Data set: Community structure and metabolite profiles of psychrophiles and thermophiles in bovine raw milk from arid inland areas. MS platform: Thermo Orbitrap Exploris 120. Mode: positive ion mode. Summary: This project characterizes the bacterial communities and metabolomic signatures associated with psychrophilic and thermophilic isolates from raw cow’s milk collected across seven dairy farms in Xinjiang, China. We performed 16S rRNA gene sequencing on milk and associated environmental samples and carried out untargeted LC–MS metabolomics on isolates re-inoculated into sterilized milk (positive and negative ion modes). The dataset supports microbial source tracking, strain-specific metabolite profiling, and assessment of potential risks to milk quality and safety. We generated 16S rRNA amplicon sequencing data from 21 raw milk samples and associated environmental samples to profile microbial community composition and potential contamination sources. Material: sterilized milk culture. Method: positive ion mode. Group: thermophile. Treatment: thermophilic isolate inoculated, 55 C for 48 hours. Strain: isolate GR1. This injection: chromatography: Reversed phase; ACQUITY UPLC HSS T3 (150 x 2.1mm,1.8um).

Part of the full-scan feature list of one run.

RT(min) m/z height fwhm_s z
1.52 346.2233 3.3e5 5 1
1.54 102.0132 4.2e4 5 -
1.55 316.2126 5.3e4 9 -
1.58 115.9643 1.5e5 6 -
1.59 100.5101 3.5e5 3 -
1.60 239.1496 1.5e5 7 1
1.62 100.5104 3.0e5 1 -
1.62 157.0837 5.1e4 5 -
1.62 287.8896 4.6e4 78 -
1.63 114.9646 5.1e4 17 -
1.70 162.9985 2.5e5 149 -
1.70 128.9511 1.0e5 14 -
1.71 114.9673 5.0e4 16 -
1.72 102.0132 4.7e4 13 -
1.72 300.1999 5.6e4 32 -
1.75 100.5101 3.2e5 3 -
1.78 100.5101 3.1e5 2 -
1.82 100.5101 3.1e5 2 -
1.83 125.9865 1.5e5 9 -
1.85 102.0132 4.4e4 5 -
1.87 102.0132 4.3e4 1 -
1.87 100.5102 3.2e5 5 -
1.88 111.0207 3.1e5 2 -
1.91 114.9673 4.7e4 16 -
1.91 112.0182 1.7e5 26 -
1.91 102.0132 4.2e4 4 -
1.92 100.5101 3.0e5 4 -
1.92 293.1917 4.7e4 16 2
1.92 133.0862 4.3e4 6 -
1.93 254.1969 4.3e4 8 -
1.94 209.1389 2.9e5 8 1
1.96 115.9643 1.3e5 8 -
1.96 231.1208 2.7e5 8 1
1.97 125.9865 1.6e5 7 -
1.97 102.0132 4.6e4 8 -
2.00 111.9686 1.3e5 49 -
2.00 126.9723 1.3e5 133 -
2.01 111.0205 3.5e5 3 -
2.01 100.5101 3.0e5 5 -
2.02 265.1967 2.0e5 14 -
2.06 265.6984 6.6e4 12 -
2.09 111.0205 3.5e5 5 -
2.10 102.0132 4.7e4 2 -
2.12 130.0502 1.2e5 13 -
2.12 201.0457 3.9e4 5 -
2.13 100.5101 3.1e5 4 -
2.13 115.9644 1.4e5 5 -
2.14 100.5104 2.7e5 1 -
2.14 139.9825 3.4e5 132 1
2.14 102.0132 5.0e4 8 -
2.14 157.0425 4.2e4 6 -
2.15 128.9511 9.8e4 67 -
2.15 202.0508 5.2e4 3 -
2.15 132.1022 2.0e5 52 -
2.16 132.1022 1.7e5 6 -
2.19 125.9865 1.5e5 45 -
2.19 114.9674 4.8e4 51 -
2.21 100.5101 2.9e5 3 -
2.21 279.1941 3.9e4 9 2
2.23 112.0182 1.5e5 3 -
2.26 102.0131 4.4e4 2 -
2.28 115.9644 1.2e5 7 -
2.29 130.0502 1.1e5 35 -
2.30 100.5102 2.7e5 2 -
2.31 115.9643 1.2e5 2 -
2.34 115.9643 1.1e5 3 -
2.34 317.2161 5.4e4 8 -
2.34 169.9779 5.2e4 17 -
2.35 316.2127 2.6e5 10 -
2.36 283.1759 6.9e4 8 -
2.36 300.2020 4.5e4 11 -
2.37 111.0205 3.4e5 13 -
2.38 100.5101 2.6e5 2 -
2.39 115.9643 1.1e5 2 -
2.39 102.0132 4.7e4 7 -
2.41 112.0182 1.4e5 14 -
2.43 102.0132 4.9e4 12 -
2.44 100.5101 2.6e5 3 -
2.44 115.9643 1.2e5 4 -
2.48 100.5101 2.3e5 2 -
2.49 209.1388 4.0e4 6 -
2.50 124.0872 1.0e5 16 -
2.51 100.5101 2.5e5 4 -
2.51 115.9643 1.3e5 3 1
2.56 115.9643 9.7e4 2 -
2.56 100.5101 2.4e5 4 -
2.59 100.5101 2.4e5 3 -
2.59 115.9643 1.1e5 3 1
2.60 112.0182 1.3e5 15 -
2.60 169.9779 5.0e4 9 -
2.62 100.5101 2.4e5 5 -
2.65 130.0082 1.3e5 32 -
2.65 115.9643 1.0e5 3 -
2.65 102.0132 4.2e4 14 -
2.66 124.0872 9.3e4 7 -
2.69 115.9643 1.1e5 1 -
2.69 136.0734 4.5e4 5 -
2.70 100.5101 2.5e5 6 -
2.71 227.1760 5.5e4 5 -
2.74 111.0205 3.2e5 8 -
